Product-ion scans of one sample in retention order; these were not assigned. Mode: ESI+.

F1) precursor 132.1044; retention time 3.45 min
mz,intensity
86.0982,23
103.0606,11
113.0591,9
114.9693,14
132.1050,100

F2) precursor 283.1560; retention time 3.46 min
mz,intensity
93.0718,38
97.0309,37
97.1053,40
108.0516,37
137.1010,33
163.1151,39
183.1020,75
189.0902,34
207.1004,39
227.1319,38
247.1348,43
249.2752,41
265.1468,100
267.1691,51

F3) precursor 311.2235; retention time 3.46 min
mz,intensity
123.0825,47
127.0747,54
135.1159,78
143.1087,58
151.0233,42
155.1099,74
167.1416,49
249.1623,45
273.1849,51
277.1781,57
293.1453,49
293.1764,100
293.2142,48
309.2058,52

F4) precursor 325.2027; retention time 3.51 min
mz,intensity
99.0451,79
153.0931,94
167.1016,90
193.0900,81
223.1343,73
227.1593,95
231.1351,85
241.2056,60
289.1399,78
299.0787,74
306.2103,100
308.1920,89
323.1560,83
325.1993,84

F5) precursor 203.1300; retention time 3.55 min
mz,intensity
93.0700,38
97.1036,35
111.1230,29
118.0742,30
121.1069,46
144.1034,35
154.0701,41
155.1107,38
167.1032,32
169.0876,35
172.0836,27
184.1473,31
185.1163,100
203.1323,98

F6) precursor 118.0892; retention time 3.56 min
mz,intensity
99.0840,10
114.9566,19
118.0884,100

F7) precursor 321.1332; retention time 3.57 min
mz,intensity
95.0982,5
105.0742,5
123.0461,6
163.1185,8
177.1344,5
183.1423,7
240.0905,5
241.2099,5
250.0950,5
282.6989,5
304.1790,8
305.1845,6
305.2133,5
321.1324,100

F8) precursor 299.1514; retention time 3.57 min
mz,intensity
99.0463,55
105.0367,55
107.0529,63
141.0910,63
143.1105,56
149.0624,100
150.0656,59
158.0705,40
201.0452,43
221.1181,41
226.0626,60
263.1704,39
265.1470,58
279.1639,51

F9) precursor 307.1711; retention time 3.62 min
mz,intensity
93.0701,21
95.0905,22
107.0519,51
121.0343,20
126.1611,21
131.0540,53
159.0831,33
161.0989,25
173.0960,31
187.1155,60
189.1309,21
243.1334,21
291.1937,26
307.1721,100

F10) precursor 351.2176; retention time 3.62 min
mz,intensity
99.0444,31
121.1174,18
135.0840,15
148.1254,15
153.0966,19
189.1275,19
205.1215,23
211.1358,30
303.1423,15
314.1665,19
333.1528,14
349.1683,18
349.1996,55
351.2137,100

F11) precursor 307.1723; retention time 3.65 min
mz,intensity
97.0709,61
99.0469,78
109.0679,52
111.0453,51
137.0997,52
155.1080,71
167.0413,100
167.1133,51
187.1126,57
189.1165,54
245.1466,78
290.1841,65
291.1967,99
305.1402,63

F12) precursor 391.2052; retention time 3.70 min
mz,intensity
97.1038,21
111.0472,21
125.0978,25
165.0948,27
171.1066,20
189.1124,35
203.0930,22
217.1440,26
227.1300,80
229.1067,30
245.1423,58
341.1919,20
373.1866,100
389.2574,57

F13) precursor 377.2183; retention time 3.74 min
mz,intensity
125.0950,33
138.1084,23
143.1195,21
149.0625,71
189.1181,46
227.1367,24
245.1417,100
323.2227,25
343.2080,39
345.2312,21
358.2038,23
359.2050,57
375.1819,29
375.2247,33

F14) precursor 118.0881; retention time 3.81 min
mz,intensity
117.6145,25
118.0612,22
118.0889,100
118.2319,5

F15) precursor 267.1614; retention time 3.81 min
mz,intensity
110.0974,63
113.0633,72
119.0915,76
139.0796,69
149.1004,100
183.1021,71
218.0945,88
226.0866,60
236.1002,61
239.0968,68
249.1121,75
249.1479,75
251.1650,96
257.1239,60

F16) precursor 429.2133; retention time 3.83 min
mz,intensity
99.0463,43
127.0759,68
139.0788,74
163.1094,70
171.1045,40
183.1002,47
211.1342,47
243.1294,73
275.1278,40
377.2316,52
394.2355,62
394.2671,50
427.1933,100
429.2116,54

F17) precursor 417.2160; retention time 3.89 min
mz,intensity
99.0461,77
109.1058,30
123.0862,49
133.1022,40
165.0970,45
171.1032,52
213.1149,46
214.1213,34
227.1311,45
245.1456,36
383.2075,56
399.1993,100
401.2206,51
402.2581,34

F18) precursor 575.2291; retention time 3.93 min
mz,intensity
127.1133,6
153.0948,8
181.1247,7
261.1133,26
262.1112,10
276.8644,6
289.1767,7
317.1554,7
337.1063,100
338.1134,20
338.1624,7
342.7029,6
365.1372,38
573.3062,6

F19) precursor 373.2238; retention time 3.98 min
mz,intensity
95.0480,76
114.0633,50
137.1245,51
141.0913,46
149.0617,100
167.0827,45
169.0903,52
169.1214,46
184.1072,75
224.0977,56
258.1246,45
301.2422,48
337.1994,62
371.1751,48

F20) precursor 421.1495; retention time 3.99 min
mz,intensity
125.1030,6
157.0873,6
171.1073,7
229.1442,5
259.1541,8
261.1121,7
383.2079,6
384.2084,5
385.2282,6
387.2057,8
401.2449,5
405.2219,5
419.2433,24
421.1482,100

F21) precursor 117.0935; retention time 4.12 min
mz,intensity
75.9425,100
98.9712,85

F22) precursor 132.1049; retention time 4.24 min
mz,intensity
86.0995,74
86.1171,11
100.9047,7
103.0546,11
103.8552,1
105.0722,8
113.9655,9
132.1056,100

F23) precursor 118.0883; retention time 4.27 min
mz,intensity
78.8594,18
91.0577,16
94.7516,13
104.6772,17
118.0892,100

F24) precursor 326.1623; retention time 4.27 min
mz,intensity
95.0924,33
125.0983,56
135.0859,50
137.1019,37
143.0726,43
149.0626,100
153.0920,52
163.0797,39
163.1134,57
208.1187,34
291.1977,48
307.1932,45
309.1684,56
309.2065,43

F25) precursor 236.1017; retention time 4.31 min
mz,intensity
125.0964,46
126.1008,22
137.0987,23
191.1146,21
206.0820,28
209.0512,27
215.1339,21
217.0976,23
218.1489,24
226.0896,22
227.0611,41
227.1699,22
231.0572,22
236.1001,100

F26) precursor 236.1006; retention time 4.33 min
mz,intensity
83.9068,20
97.0701,24
97.1014,30
117.0955,26
121.1021,24
157.0575,25
185.0519,23
193.1299,25
194.0801,23
194.1023,27
202.1290,20
211.1003,29
229.1425,23
236.0999,100

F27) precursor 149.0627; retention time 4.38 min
mz,intensity
82.0672,4
89.9384,5
105.0365,36
110.0132,3
149.0623,100

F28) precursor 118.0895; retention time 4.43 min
mz,intensity
76.0447,15
118.0892,100

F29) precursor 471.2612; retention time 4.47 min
mz,intensity
121.0672,34
133.0904,33
173.1361,33
189.1355,41
209.1224,43
223.1345,47
227.0592,42
227.1314,38
233.0780,36
261.1120,96
289.1898,37
451.2736,50
453.2473,34
471.2592,100

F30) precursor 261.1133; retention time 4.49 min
mz,intensity
89.0264,14
95.0886,11
113.0623,14
174.1026,11
180.9861,13
181.0931,14
185.0548,11
199.1642,12
208.9600,11
227.1803,14
241.0836,13
242.1867,11
249.1060,13
261.1155,100

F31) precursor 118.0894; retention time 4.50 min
mz,intensity
115.0611,9
118.0875,100

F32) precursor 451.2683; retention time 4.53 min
mz,intensity
123.0459,11
123.1209,14
171.1013,10
193.1227,13
227.1320,23
245.1376,16
301.1696,9
333.0933,30
413.1980,9
415.2361,15
417.2567,11
449.1831,100
449.2460,21
451.2681,21

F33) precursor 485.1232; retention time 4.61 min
mz,intensity
99.0475,37
123.0829,24
125.1061,28
187.1158,19
209.1194,27
227.1258,31
261.1100,79
262.1166,25
447.2835,20
449.2892,19
453.2897,20
469.2391,36
469.2868,27
485.1217,100

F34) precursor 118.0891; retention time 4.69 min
mz,intensity
98.6807,2
109.2616,25
118.0871,100

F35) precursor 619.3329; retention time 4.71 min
mz,intensity
99.0462,40
179.1064,38
213.1353,40
227.1324,69
337.1064,37
397.2201,34
413.2170,62
415.2361,100
429.2169,40
439.2273,34
584.3173,60
599.3061,45
617.3324,44
617.3483,41

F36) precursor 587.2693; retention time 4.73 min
mz,intensity
167.0718,67
185.1357,59
189.1189,35
215.1454,35
227.1443,100
245.1485,36
287.1685,36
387.2415,38
467.2292,35
527.2584,44
553.3021,70
584.2841,45
585.2630,35
585.2919,33

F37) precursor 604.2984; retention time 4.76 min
mz,intensity
131.0845,54
151.1132,38
169.1024,39
227.1372,77
263.0822,36
287.1674,94
337.1020,55
347.1768,37
401.2215,39
415.2343,38
467.2377,53
527.2498,100
528.2508,39
588.3578,38

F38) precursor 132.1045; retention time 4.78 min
mz,intensity
86.0994,84
86.1614,7
87.1032,15
87.1774,4
116.1725,6
121.5204,16
132.1042,100

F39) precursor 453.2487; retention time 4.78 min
mz,intensity
89.0601,11
135.0791,11
139.0820,12
141.0912,11
161.1344,11
233.0841,11
265.1400,15
275.1662,11
289.1053,11
338.1912,11
435.2748,11
435.3383,14
451.2629,26
453.2480,100

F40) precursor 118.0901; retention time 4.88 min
mz,intensity
113.6539,27
118.0914,100

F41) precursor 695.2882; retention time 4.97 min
mz,intensity
95.0884,9
253.1628,9
383.2073,15
391.2058,8
455.1958,8
515.2316,9
535.3254,9
575.2494,20
635.2665,42
636.2704,11
692.3702,12
693.3093,8
693.3749,18
695.2878,100

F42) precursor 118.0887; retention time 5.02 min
mz,intensity
80.9258,19
80.9920,3
99.0484,17
118.0888,100

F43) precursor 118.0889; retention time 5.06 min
mz,intensity
82.9409,6
116.5284,15
118.0890,100

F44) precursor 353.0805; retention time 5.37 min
mz,intensity
83.0949,10
103.0768,11
133.1064,10
163.0797,11
169.1315,11
211.1465,10
263.1466,10
273.1916,10
279.2326,23
292.2026,10
308.1815,10
334.2240,10
351.2250,14
353.0807,100

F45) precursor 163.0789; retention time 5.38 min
mz,intensity
77.9898,7
105.0363,24
163.0779,100

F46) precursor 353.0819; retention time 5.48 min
mz,intensity
91.0560,17
125.0963,25
147.1234,22
155.1158,18
177.1342,16
202.1859,16
207.1453,17
207.1796,16
243.2120,17
275.2625,16
285.1747,16
312.2116,15
317.2141,16
353.0808,100

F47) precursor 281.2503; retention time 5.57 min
mz,intensity
83.0876,38
95.0865,35
97.1043,100
101.0806,39
121.1022,49
141.1297,64
149.0948,36
150.0186,36
169.1523,42
191.1505,34
221.1406,35
245.2289,48
265.1798,34
281.2461,60

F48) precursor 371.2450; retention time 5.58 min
mz,intensity
97.1055,7
105.0356,10
109.0997,10
125.0991,11
127.1141,10
149.0608,17
161.1319,7
171.1046,8
255.2377,9
268.2644,14
282.0812,7
288.1901,6
296.2295,7
371.2432,100

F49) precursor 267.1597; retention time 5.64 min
mz,intensity
81.0725,20
97.0702,41
99.0920,21
109.1039,23
165.1305,20
179.0712,21
204.1436,23
209.1239,24
239.2066,31
248.1345,34
251.2022,27
251.2303,21
265.1488,20
267.1590,100

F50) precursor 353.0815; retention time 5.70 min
mz,intensity
109.1036,11
125.1030,13
151.0773,11
169.1265,11
227.2391,11
236.1464,11
280.2083,11
291.1980,14
313.2116,11
315.2077,14
345.9893,11
351.1215,100
351.2153,12
353.0830,27

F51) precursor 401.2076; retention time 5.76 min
mz,intensity
95.0848,19
132.1038,22
141.0227,16
141.0936,14
149.0615,21
179.1510,14
182.1271,17
211.1429,19
259.1487,14
345.1499,23
346.1575,14
399.0762,14
399.3027,20
401.2082,100

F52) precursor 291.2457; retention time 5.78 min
mz,intensity
87.0569,27
95.0882,29
97.1036,30
109.1019,46
111.0824,27
141.1069,58
149.0975,39
149.1387,62
193.1247,36
231.2170,38
255.2341,32
275.2000,35
280.1851,28
291.2472,100

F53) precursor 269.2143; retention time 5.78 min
mz,intensity
79.0574,47
92.0603,39
93.0749,39
127.1501,39
135.1172,71
141.0937,65
187.1049,40
192.0835,45
223.2103,60
232.2133,39
233.0774,43
248.1503,39
251.2027,100
252.1872,43

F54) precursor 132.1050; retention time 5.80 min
mz,intensity
86.0972,66
87.1043,14
98.0205,12
115.0761,13
115.9649,7
132.1056,100

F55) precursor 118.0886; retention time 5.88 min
mz,intensity
99.2740,15
118.0887,100

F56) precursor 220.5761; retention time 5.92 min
mz,intensity
85.0726,42
99.0820,37
105.0348,100
113.9720,32
137.0942,33
160.9933,69
161.9959,32
175.9698,39
179.0035,85
197.0163,99
201.0087,34
209.0660,85
210.0706,34
215.0235,64

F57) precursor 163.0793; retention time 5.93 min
mz,intensity
105.0363,68
106.0391,4
163.0790,100

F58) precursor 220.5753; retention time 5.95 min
mz,intensity
105.0352,79
107.0395,46
110.9554,32
119.0525,28
119.8520,42
160.9931,32
179.0047,65
196.9597,29
197.0165,100
200.1866,32
201.0087,28
203.9901,40
209.0702,60
209.1985,33

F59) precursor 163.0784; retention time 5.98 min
mz,intensity
91.0596,4
97.1092,3
105.0346,63
105.1353,1
105.9603,1
106.0412,3
133.9699,3
135.0535,2
138.9599,2
140.9918,2
147.1086,2
157.1596,1
163.0778,100

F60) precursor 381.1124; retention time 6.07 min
mz,intensity
89.0621,7
133.1019,9
147.1186,8
149.0659,8
175.0182,7
193.0240,7
205.1702,7
238.0901,8
249.0905,8
282.2754,7
293.1552,7
364.2855,8
379.3209,7
381.1136,100

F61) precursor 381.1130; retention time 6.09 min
mz,intensity
100.0640,10
111.1189,9
137.1455,9
147.1089,9
199.1223,11
245.1937,11
253.1983,11
322.3151,13
347.2707,9
349.2432,9
361.2694,10
362.3016,25
365.2703,13
381.1115,100

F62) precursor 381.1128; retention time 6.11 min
mz,intensity
81.0743,9
109.1060,10
113.0614,9
135.1208,11
139.1173,9
155.0737,10
163.0833,9
167.1496,10
229.1098,9
271.1565,9
322.3091,16
339.6626,9
363.3127,12
381.1139,100

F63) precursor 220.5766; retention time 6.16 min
mz,intensity
81.0367,12
105.0361,100
137.0989,11
160.9933,11
163.0805,47
173.0552,15
178.0672,13
179.0020,57
180.0061,15
194.9729,13
197.0163,37
209.0681,62
215.0295,27
216.0334,12

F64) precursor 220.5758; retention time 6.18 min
mz,intensity
96.0915,38
102.8812,33
105.0366,100
106.0376,60
116.9860,32
128.9608,31
148.0482,39
155.0364,30
160.9911,55
197.0157,88
203.1790,31
208.9899,42
209.0692,93
218.0734,29

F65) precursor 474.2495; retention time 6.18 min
mz,intensity
86.1001,9
105.0376,11
121.0651,8
130.1632,13
131.1632,8
132.1042,100
133.1065,20
163.0789,56
177.1120,10
241.0793,11
265.1595,9
315.2393,10
455.3426,17
471.3291,19

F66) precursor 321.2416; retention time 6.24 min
mz,intensity
95.0847,7
105.0681,8
109.1017,16
123.1220,7
139.1523,7
153.1313,8
189.1696,12
197.1467,8
221.2676,8
263.2401,18
281.2519,22
282.2531,12
302.1914,8
321.2414,100

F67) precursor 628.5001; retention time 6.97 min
mz,intensity
89.0626,9
133.0894,32
163.0777,6
177.1157,10
221.1407,6
261.1129,9
381.3513,11
409.1273,12
413.3817,7
427.3589,10
428.3728,10
445.3637,7
611.4814,15
628.4995,100

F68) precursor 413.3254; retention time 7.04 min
mz,intensity
119.0907,4
133.0943,3
139.0349,3
151.1527,4
157.1012,4
187.1498,5
215.1765,3
230.1997,4
299.3264,3
337.2993,4
393.3555,4
395.3655,8
411.3091,4
413.3260,100

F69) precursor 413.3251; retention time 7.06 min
mz,intensity
90.9230,2
96.0933,3
172.1159,4
223.1757,3
271.2268,3
307.1773,2
311.3131,2
354.3315,2
383.6897,3
392.3036,2
395.3700,5
397.3450,7
411.3098,3
413.3236,100

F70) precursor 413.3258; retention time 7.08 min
mz,intensity
80.0625,3
115.0524,3
123.1205,4
135.1158,3
149.1043,3
174.1096,4
229.1604,3
237.2238,3
254.7468,3
307.1701,3
395.3654,7
396.3763,3
411.3145,4
413.3262,100

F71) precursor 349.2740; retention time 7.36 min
mz,intensity
97.1192,7
118.1110,7
133.0858,10
133.1019,9
151.0961,15
151.1138,9
182.1245,7
183.2153,7
209.1124,7
270.2364,7
333.3041,10
347.2118,8
347.2919,11
349.2742,100

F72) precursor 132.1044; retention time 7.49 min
mz,intensity
81.8835,10
86.0995,42
86.1161,14
87.1003,12
88.0089,13
105.8520,16
112.0205,29
113.9689,12
114.9587,8
120.9688,9
132.1035,100

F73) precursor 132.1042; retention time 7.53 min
mz,intensity
86.0990,42
109.0209,11
110.0215,13
111.0225,12
112.0196,8
115.9673,13
116.9881,3
118.9723,12
120.9667,9
126.9730,6
132.1049,100

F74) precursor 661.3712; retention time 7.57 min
mz,intensity
125.0974,2
180.1046,2
201.0960,2
337.1078,100
338.1096,22
339.1159,2
347.2574,38
348.2610,6
658.4173,2
658.4550,2
658.5206,2
659.4131,2
659.4847,2
661.3693,2

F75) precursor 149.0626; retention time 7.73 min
mz,intensity
91.0559,8
105.0358,37
115.9733,8
116.9730,9
120.0806,10
124.1508,5
133.0330,7
145.1623,3
146.8388,6
149.0622,100

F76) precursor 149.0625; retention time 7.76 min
mz,intensity
105.0365,29
106.0403,8
116.9322,5
116.9687,5
149.0628,100

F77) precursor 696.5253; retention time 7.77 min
mz,intensity
108.0909,11
185.1359,11
265.1820,11
309.2816,100
311.3029,14
337.1087,12
395.2507,11
401.2207,11
679.4868,17
690.4033,11
693.4485,14
693.5330,12
694.9434,20
696.5239,80

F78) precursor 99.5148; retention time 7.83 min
mz,intensity
99.0978,12
99.5118,100

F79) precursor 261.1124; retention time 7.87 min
mz,intensity
125.0383,9
130.9457,11
139.0139,7
189.1029,9
227.1703,16
243.2147,13
258.9905,7
261.1135,100

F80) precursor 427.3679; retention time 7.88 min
mz,intensity
95.0880,13
110.1003,24
123.1193,21
135.1192,19
147.1159,16
153.1033,21
161.1380,14
173.1344,15
189.1635,17
368.3429,16
382.3524,14
425.2871,13
425.3410,22
427.3688,100

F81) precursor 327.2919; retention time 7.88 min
mz,intensity
95.0904,92
96.0933,100
109.1015,58
135.1190,59
163.1160,55
235.2384,74
263.2366,79
279.2335,62
281.2463,72
281.2769,56
282.2509,79
300.2598,86
308.2791,57
311.2930,54

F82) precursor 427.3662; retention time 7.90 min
mz,intensity
95.0885,80
107.0876,38
109.1012,36
110.0970,65
123.1179,100
133.1039,60
137.1358,35
175.1493,47
191.1425,35
215.1482,38
261.2344,37
295.2432,35
393.3505,46
425.3383,42

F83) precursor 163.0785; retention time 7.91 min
mz,intensity
102.9879,15
105.0365,72
106.0381,27
123.0766,23
126.9100,16
148.0382,19
163.0782,100

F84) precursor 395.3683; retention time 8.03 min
mz,intensity
95.0857,33
121.1020,35
131.0820,26
132.1721,25
133.0855,26
133.1268,25
143.0874,34
163.1564,26
171.1510,27
213.1642,33
313.1808,28
337.1093,26
393.3514,48
395.3687,100

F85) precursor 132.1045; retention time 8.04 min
mz,intensity
75.9736,10
85.9326,5
86.0990,66
87.1012,8
110.0192,8
111.0226,18
111.9394,6
113.9654,7
114.9714,7
115.9646,7
117.9617,7
124.9693,9
126.9638,8
132.1050,100

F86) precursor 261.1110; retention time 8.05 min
mz,intensity
135.0881,26
184.1066,36
207.1437,27
215.1249,27
217.1120,29
235.8893,30
239.9149,28
261.1125,100

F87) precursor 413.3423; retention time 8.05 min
mz,intensity
106.0790,26
119.0931,31
145.1076,24
157.1047,55
159.1247,45
175.1136,33
177.1645,27
187.1455,24
275.2754,32
355.2292,32
394.3476,34
395.3717,49
397.3208,39
413.3398,100

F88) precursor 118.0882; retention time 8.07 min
mz,intensity
84.9405,13
118.0895,100

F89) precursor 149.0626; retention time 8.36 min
mz,intensity
105.0354,29
106.0342,13
118.9159,4
149.0630,100

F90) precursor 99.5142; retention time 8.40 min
mz,intensity
91.5078,100
97.0113,71
99.5137,94

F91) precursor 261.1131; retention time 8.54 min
mz,intensity
112.0869,7
139.0773,8
149.0925,17
167.1109,5
174.1420,12
184.1042,8
187.1183,7
200.1108,16
207.1108,7
225.1463,11
227.1611,8
229.2601,12
259.1059,9
261.1133,100

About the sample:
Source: Homo sapiens
Acquired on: maXis
Preparation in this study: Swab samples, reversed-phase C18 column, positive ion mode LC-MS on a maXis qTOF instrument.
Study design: Skin and body-site metabolomes of human volunteers (surfers) sampled at several body sites. Each volunteer was swabbed at up to nine body sites, allowing comparison of metabolite profiles between body sites.
Material: skin swab, chest
Method: C18 column, positive mode, maXis
Data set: Surferbiome Morocco
Repository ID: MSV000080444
